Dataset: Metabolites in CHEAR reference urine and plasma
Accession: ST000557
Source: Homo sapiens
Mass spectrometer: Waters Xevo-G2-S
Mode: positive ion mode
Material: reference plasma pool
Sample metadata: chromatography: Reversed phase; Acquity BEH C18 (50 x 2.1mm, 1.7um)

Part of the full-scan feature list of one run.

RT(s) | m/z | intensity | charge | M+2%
432 | 324.105 | 6.6e4 | 1 | -
432 | 284.051 | 3.9e3 | - | -
433 | 283.224 | 5.0e3 | - | -
433 | 373.294 | 4.9e3 | - | -
433 | 341.267 | 3.5e3 | - | -
433 | 397.284 | 2.6e3 | - | -
433 | 542.427 | 2.4e3 | - | -
433 | 498.401 | 1.8e3 | - | -
434 | 327.250 | 6.8e3 | - | -
434 | 371.277 | 3.7e3 | - | -
434 | 459.328 | 2.8e3 | - | -
434 | 390.321 | 2.8e3 | - | -
434 | 415.305 | 2.7e3 | - | -
434 | 418.353 | 2.6e3 | - | -
434 | 454.374 | 2.4e3 | - | -
434 | 410.346 | 1.8e3 | - | -
435 | 300.045 | 5.8e3 | - | -
435 | 510.355 | 4.9e3 | - | -
435 | 810.560 | 3.9e3 | - | -
435 | 854.585 | 3.2e3 | - | -
436 | 766.532 | 7.0e3 | 1 | -
436 | 325.322 | 2.0e3 | - | -
437 | 678.479 | 1.4e4 | 1 | -
437 | 722.505 | 8.0e3 | - | -
437 | 683.437 | 3.8e3 | - | -
437 | 369.126 | 2.5e3 | - | -
437 | 99.513 | 1.8e3 | - | -
438 | 590.426 | 1.6e4 | 1 | -
438 | 634.453 | 1.3e4 | 1 | -
438 | 595.384 | 5.7e3 | 1 | -
438 | 178.123 | 4.1e3 | - | -
438 | 186.982 | 2.6e3 | - | -
439 | 303.996 | 1.8e4 | - | -
439 | 419.277 | 1.5e4 | 1 | -
439 | 463.302 | 1.5e4 | 1 | -
439 | 502.374 | 1.4e4 | 1 | -
439 | 546.400 | 1.3e4 | 1 | -
439 | 458.347 | 1.3e4 | 1 | -
439 | 507.329 | 1.1e4 | 1 | -
439 | 375.250 | 9.5e3 | 1 | -
439 | 414.321 | 7.9e3 | - | -
439 | 463.343 | 7.4e3 | - | -
439 | 551.356 | 6.8e3 | 1 | -
439 | 485.356 | 4.9e3 | - | -
439 | 370.294 | 4.5e3 | - | -
439 | 397.297 | 3.9e3 | - | -
439 | 312.271 | 2.4e3 | - | -
439 | 331.228 | 2.3e3 | - | -
440 | 820.604 | 1.4e4 | 1 | -
440 | 864.629 | 6.4e3 | - | -
440 | 441.832 | 3.3e3 | - | -
440 | 414.325 | 3.1e3 | - | -
440 | 419.318 | 2.9e3 | - | -
441 | 469.125 | 6.4e5 | 1 | 13
441 | 491.107 | 2.1e5 | 1 | 13
441 | 514.183 | 4.3e4 | 1 | 16
441 | 507.080 | 3.5e4 | 1 | 22
441 | 174.014 | 3.1e4 | - | -
441 | 776.575 | 2.9e4 | 1 | -
441 | 218.063 | 2.0e4 | 1 | -
441 | 235.066 | 1.7e4 | - | -
441 | 737.503 | 1.4e4 | - | -
441 | 171.104 | 1.3e4 | - | -
441 | 168.081 | 1.2e4 | - | -
441 | 592.129 | 1.1e4 | - | -
441 | 405.163 | 1.1e4 | - | -
441 | 597.084 | 8.6e3 | - | -
441 | 170.096 | 5.8e3 | - | -
441 | 284.912 | 5.5e3 | - | -
441 | 542.213 | 4.9e3 | - | -
441 | 782.535 | 4.8e3 | - | -
441 | 211.124 | 3.7e3 | - | -
441 | 169.087 | 3.3e3 | - | -
441 | 203.040 | 2.5e3 | - | -
441 | 111.522 | 2.5e3 | - | -
441 | 186.092 | 2.4e3 | - | -
441 | 274.053 | 2.3e3 | - | -
441 | 167.074 | 2.0e3 | - | -
442 | 688.521 | 7.2e4 | 1 | 8
442 | 732.547 | 4.5e4 | 1 | 11
442 | 693.477 | 2.0e4 | 1 | -
442 | 489.071 | 1.6e4 | 1 | -
442 | 102.034 | 7.5e3 | - | -
442 | 112.019 | 6.1e3 | - | -
443 | 600.468 | 9.9e4 | 1 | 8
443 | 644.495 | 9.0e4 | 1 | 8
443 | 605.424 | 2.7e4 | 1 | -
443 | 649.451 | 2.4e4 | 1 | -
443 | 330.336 | 1.1e4 | - | -
443 | 240.034 | 7.1e3 | - | -
443 | 356.131 | 5.8e3 | - | -
443 | 621.398 | 4.1e3 | - | -
444 | 556.442 | 1.0e5 | 1 | 6
444 | 512.415 | 8.2e4 | 1 | 5
444 | 561.397 | 3.1e4 | 1 | 5
444 | 517.371 | 2.7e4 | 1 | -
444 | 546.354 | 4.9e3 | - | -
444 | 577.369 | 3.4e3 | 1 | -
444 | 533.346 | 3.1e3 | - | -
445 | 468.389 | 6.0e4 | 1 | -
445 | 429.319 | 4.2e4 | 1 | -
445 | 473.345 | 3.5e4 | 1 | 4
445 | 424.362 | 2.6e4 | 1 | -
445 | 385.292 | 1.6e4 | 1 | -
445 | 380.336 | 8.0e3 | 1 | -
445 | 363.311 | 6.6e3 | - | -
445 | 662.212 | 4.9e3 | - | -
445 | 425.215 | 3.3e3 | - | -
445 | 195.123 | 2.5e3 | - | -
445 | 342.271 | 1.9e3 | - | -
446 | 474.024 | 3.8e3 | 1 | 45
448 | 139.988 | 1.8e4 | - | -
448 | 111.021 | 1.4e4 | - | -
448 | 602.354 | 2.8e3 | - | -
448 | 173.079 | 2.0e3 | - | -
448 | 217.105 | 1.8e3 | - | -
449 | 349.282 | 4.7e3 | - | -
450 | 240.034 | 1.4e5 | 1 | 63
450 | 225.011 | 2.3e4 | - | -
450 | 227.008 | 1.5e4 | - | -
450 | 244.029 | 1.4e4 | - | -
450 | 457.994 | 7.9e3 | - | -
450 | 188.027 | 3.7e3 | - | -
450 | 341.316 | 2.4e3 | - | -
451 | 524.371 | 2.8e5 | 1 | -
451 | 546.353 | 5.9e4 | 1 | -
451 | 646.279 | 1.5e4 | 1 | 31
451 | 385.292 | 1.4e4 | - | -
451 | 341.266 | 1.4e4 | 1 | -
451 | 363.309 | 1.0e4 | 1 | -
451 | 319.284 | 1.0e4 | - | -
451 | 118.087 | 8.8e3 | - | -
451 | 606.288 | 8.3e3 | - | -
451 | 380.336 | 6.6e3 | - | -
451 | 487.281 | 5.0e3 | - | -
451 | 297.240 | 5.0e3 | - | -
451 | 311.161 | 4.2e3 | - | -
451 | 336.326 | 4.0e3 | - | -
451 | 376.318 | 3.1e3 | - | -
451 | 332.330 | 2.1e3 | - | -
451 | 686.270 | 2.0e3 | - | -
452 | 194.118 | 6.9e3 | - | -
452 | 454.241 | 5.8e3 | - | -
453 | 550.318 | 5.7e3 | 1 | -
453 | 533.290 | 3.6e3 | - | -
453 | 201.110 | 2.1e3 | - | -
454 | 470.350 | 1.1e4 | 2 | -
454 | 450.318 | 9.7e3 | 2 | -
454 | 141.984 | 7.9e3 | 1 | -
454 | 423.307 | 7.8e3 | 1 | -
454 | 492.363 | 6.7e3 | 2 | -
454 | 184.986 | 6.0e3 | - | -
454 | 428.337 | 5.1e3 | - | -
454 | 1112.555 | 5.0e3 | - | -
454 | 451.320 | 4.4e3 | - | -
454 | 383.316 | 2.5e3 | - | -
455 | 303.996 | 7.3e4 | 1 | 68
455 | 363.210 | 2.6e4 | - | -
455 | 448.338 | 1.4e4 | 2 | -
455 | 307.991 | 1.0e4 | - | -
455 | 878.644 | 7.4e3 | 1 | -
455 | 428.802 | 5.4e3 | - | -
455 | 286.907 | 3.0e3 | - | -
455 | 140.995 | 2.9e3 | - | -
455 | 110.021 | 2.9e3 | - | -
455 | 438.116 | 2.3e3 | - | -
456 | 356.078 | 1.0e6 | 1 | 12
456 | 790.590 | 4.6e4 | 1 | 12
456 | 353.172 | 3.2e4 | - | -
456 | 834.617 | 2.4e4 | 1 | -
456 | 795.546 | 1.1e4 | 1 | -
456 | 718.244 | 8.0e3 | - | -
456 | 426.325 | 7.2e3 | - | -
456 | 839.574 | 5.5e3 | - | -
456 | 509.998 | 3.6e3 | - | -
456 | 341.054 | 3.4e3 | - | -
456 | 284.331 | 3.2e3 | 1 | -
456 | 173.030 | 2.5e3 | - | -
456 | 511.997 | 2.0e3 | - | -
457 | 746.564 | 7.9e4 | 1 | 11
457 | 188.053 | 3.4e4 | - | -
457 | 751.519 | 2.0e4 | - | -
457 | 355.069 | 1.7e4 | - | -
457 | 203.076 | 1.0e4 | - | -
457 | 480.094 | 9.1e3 | - | -
457 | 352.321 | 5.4e3 | 1 | -
457 | 374.303 | 4.4e3 | 1 | -
457 | 144.081 | 4.3e3 | - | -
457 | 172.022 | 3.1e3 | - | -
457 | 356.841 | 1.7e3 | - | -
458 | 658.511 | 1.5e5 | 1 | 9
458 | 702.537 | 1.2e5 | 1 | 10
458 | 663.466 | 3.3e4 | 1 | -
458 | 707.493 | 3.0e4 | 1 | -
458 | 284.911 | 6.4e3 | - | -
458 | 723.469 | 3.6e3 | - | -
459 | 614.484 | 1.7e5 | 1 | 7
459 | 437.135 | 9.1e4 | - | -
459 | 619.440 | 4.0e4 | 1 | -
459 | 487.958 | 2.6e4 | - | -
459 | 439.132 | 1.2e4 | - | -
459 | 635.413 | 5.3e3 | - | -
460 | 570.458 | 1.8e5 | 1 | 7
460 | 526.432 | 1.7e5 | 1 | 6
460 | 575.413 | 4.7e4 | 1 | -
460 | 531.387 | 4.5e4 | 1 | -
460 | 591.387 | 4.8e3 | - | -
460 | 547.362 | 4.1e3 | - | -
461 | 482.405 | 1.1e5 | 1 | 5
461 | 443.334 | 7.1e4 | 1 | 4
461 | 487.360 | 5.5e4 | 1 | 5
461 | 421.352 | 6.4e3 | - | -
461 | 311.255 | 5.3e3 | - | -
461 | 503.335 | 2.7e3 | - | -
461 | 465.379 | 2.6e3 | - | -
461 | 510.437 | 2.1e3 | - | -
462 | 438.379 | 6.1e4 | 1 | -
462 | 399.308 | 3.5e4 | 1 | -
462 | 394.352 | 2.3e4 | 1 | -
462 | 355.282 | 2.2e4 | 1 | -
462 | 377.326 | 1.7e4 | 1 | -
462 | 333.300 | 5.7e3 | 1 | -
462 | 350.326 | 4.1e3 | - | -
462 | 427.246 | 4.1e3 | - | -
462 | 195.122 | 3.8e3 | - | -
462 | 151.097 | 2.3e3 | - | -
462 | 239.150 | 2.0e3 | - | -
463 | 648.265 | 9.5e3 | - | -
463 | 356.352 | 1.8e3 | - | -
465 | 427.303 | 2.5e4 | 1 | -
465 | 438.117 | 1.3e4 | 1 | 41
465 | 332.331 | 9.0e3 | 1 | -
465 | 402.358 | 5.2e3 | - | -
465 | 338.341 | 5.0e3 | 1 | -
465 | 400.342 | 4.3e3 | - | -
465 | 387.309 | 3.3e3 | - | -
465 | 509.185 | 2.8e3 | - | -
466 | 537.047 | 5.2e4 | 1 | 81
466 | 541.042 | 1.0e4 | - | -
466 | 131.534 | 6.2e3 | - | -
466 | 437.108 | 4.7e3 | - | -
466 | 555.273 | 2.9e3 | - | -
466 | 172.112 | 2.9e3 | - | -
466 | 132.532 | 2.6e3 | - | -
466 | 423.089 | 2.0e3 | - | -
466 | 559.031 | 1.9e3 | - | -
466 | 187.095 | 1.7e3 | - | -
467 | 385.025 | 1.6e4 | 1 | -
467 | 256.263 | 1.2e4 | 1 | -
467 | 378.298 | 4.3e3 | - | -
467 | 310.310 | 3.8e3 | - | -
467 | 394.349 | 3.3e3 | - | -
467 | 259.153 | 2.1e3 | - | -
467 | 275.992 | 1.9e3 | - | -
467 | 273.995 | 1.7e3 | - | -
468 | 499.372 | 2.7e3 | - | -
469 | 531.274 | 7.4e5 | 1 | 7
469 | 548.300 | 2.4e5 | 1 | 7
469 | 576.332 | 2.3e5 | 1 | 8
469 | 553.256 | 2.3e5 | 1 | -
469 | 1078.572 | 1.5e5 | 1 | -
469 | 569.229 | 4.2e4 | 1 | -
469 | 397.200 | 4.0e4 | 1 | -
469 | 411.179 | 1.7e4 | 1 | -
469 | 263.128 | 1.4e4 | - | -
469 | 119.086 | 1.2e4 | - | -
469 | 604.363 | 1.1e4 | 1 | -
469 | 307.118 | 8.4e3 | - | -
469 | 235.149 | 3.8e3 | - | -
469 | 103.956 | 3.5e3 | - | -
469 | 589.329 | 2.4e3 | - | -
469 | 118.064 | 2.0e3 | - | -
469 | 91.055 | 1.7e3 | - | -
470 | 679.418 | 1.1e4 | - | -
470 | 364.193 | 6.6e3 | - | -
470 | 455.346 | 6.5e3 | 2 | -
470 | 477.360 | 5.3e3 | - | -
470 | 133.064 | 4.4e3 | - | -
470 | 469.313 | 2.4e3 | - | -
470 | 435.808 | 2.3e3 | - | -
471 | 848.632 | 1.1e4 | 1 | -
471 | 270.279 | 1.1e4 | - | -
471 | 457.309 | 1.7e3 | - | -
472 | 637.306 | 4.1e5 | 1 | 8
472 | 659.288 | 2.0e5 | 1 | 8
472 | 654.332 | 1.9e5 | 1 | 8
472 | 581.243 | 4.7e4 | - | -
472 | 760.579 | 3.8e4 | 1 | -
472 | 682.362 | 3.4e4 | - | -
472 | 804.607 | 2.1e4 | 1 | 12
472 | 700.317 | 1.2e4 | 1 | -
472 | 765.534 | 8.6e3 | 1 | -
472 | 809.563 | 6.2e3 | - | -
473 | 716.552 | 5.6e4 | 1 | -
473 | 721.508 | 1.1e4 | 1 | -
473 | 425.286 | 6.5e3 | - | -
473 | 174.090 | 2.3e3 | - | -
473 | 105.955 | 1.7e3 | - | -
474 | 672.526 | 8.1e4 | 1 | 10
474 | 628.499 | 7.9e4 | 1 | 8
474 | 677.481 | 1.9e4 | 1 | -
474 | 171.149 | 4.1e3 | - | -
474 | 354.336 | 3.2e3 | - | -
474 | 268.064 | 2.8e3 | - | -
474 | 509.504 | 2.7e3 | - | -
474 | 453.354 | 1.8e3 | - | -
475 | 584.473 | 8.3e4 | 1 | 5
475 | 540.446 | 6.1e4 | 1 | -
475 | 633.455 | 3.7e4 | 1 | -
475 | 284.331 | 1.6e4 | 1 | -
475 | 692.414 | 1.0e4 | - | -
475 | 376.318 | 9.6e3 | - | -
475 | 426.358 | 5.2e3 | - | -
475 | 429.260 | 4.6e3 | - | -
475 | 649.431 | 3.8e3 | - | -
475 | 587.548 | 2.1e3 | 1 | -
476 | 353.266 | 2.6e5 | 1 | -
476 | 683.543 | 1.2e5 | 1 | 10
476 | 589.428 | 5.3e4 | 1 | -
476 | 545.402 | 5.1e4 | 1 | 6
476 | 313.273 | 3.7e4 | - | -
476 | 697.371 | 2.5e4 | - | -
476 | 359.243 | 2.2e4 | 2 | -
476 | 524.383 | 1.5e4 | - | -
476 | 331.284 | 1.4e4 | - | -
476 | 519.080 | 1.2e4 | - | -
476 | 360.243 | 9.8e3 | 2 | -
476 | 235.133 | 8.8e3 | 2 | -
476 | 337.292 | 8.0e3 | - | -
476 | 350.258 | 7.8e3 | - | -
476 | 358.243 | 7.2e3 | - | -
476 | 236.074 | 4.8e3 | - | -
476 | 690.529 | 4.7e3 | - | -
476 | 174.957 | 4.6e3 | - | -
476 | 605.405 | 4.3e3 | - | -
476 | 301.075 | 3.6e3 | - | -
476 | 239.237 | 3.5e3 | - | -
476 | 176.954 | 2.7e3 | - | -
476 | 559.517 | 2.5e3 | - | -
476 | 595.346 | 2.1e3 | - | -
476 | 415.240 | 2.0e3 | - | -
476 | 530.154 | 1.8e3 | - | -
476 | 172.957 | 1.8e3 | - | -
476 | 597.083 | 1.8e3 | - | -
477 | 553.256 | 1.5e5 | 1 | 7
477 | 501.375 | 5.4e4 | 1 | -
477 | 496.420 | 5.1e4 | 1 | -
477 | 457.349 | 4.5e4 | 1 | -
477 | 691.529 | 1.3e4 | 1 | -
477 | 709.539 | 6.8e3 | - | -
477 | 521.079 | 5.1e3 | - | -
477 | 406.330 | 5.0e3 | - | -
477 | 531.485 | 4.2e3 | 1 | -
477 | 528.155 | 3.7e3 | - | -
477 | 236.130 | 3.6e3 | - | -
477 | 517.346 | 2.8e3 | - | -
477 | 559.394 | 1.7e3 | - | -
478 | 452.394 | 3.8e4 | 1 | -
478 | 451.338 | 2.6e4 | 1 | -
478 | 413.323 | 2.5e4 | 1 | -
478 | 408.367 | 1.7e4 | 1 | -
478 | 369.297 | 1.4e4 | 1 | -
478 | 392.034 | 1.3e4 | - | -
478 | 391.341 | 1.1e4 | 1 | -
478 | 347.315 | 4.5e3 | - | -
478 | 364.341 | 3.6e3 | - | -
478 | 395.242 | 2.7e3 | - | -
478 | 533.136 | 2.3e3 | - | -
479 | 531.274 | 1.0e5 | 1 | -
479 | 368.424 | 1.7e4 | 1 | -
479 | 279.093 | 1.7e4 | 1 | -
479 | 576.332 | 1.6e4 | 1 | -
479 | 144.983 | 1.0e4 | - | -
479 | 397.200 | 6.5e3 | - | -
479 | 537.047 | 6.4e3 | - | -
479 | 336.326 | 5.3e3 | - | -
479 | 146.981 | 5.2e3 | - | -
479 | 483.329 | 4.0e3 | 1 | -
479 | 415.211 | 3.3e3 | - | -
479 | 228.196 | 2.6e3 | - | -
479 | 119.087 | 1.7e3 | - | -
525 | 1112.555 | 8.0e3 | 1 | -
525 | 579.262 | 3.4e3 | 1 | -
534 | 297.616 | 2.3e3 | 2 | -
543 | 1111.551 | 1.3e4 | - | -
553 | 1112.523 | 1.7e3 | - | -
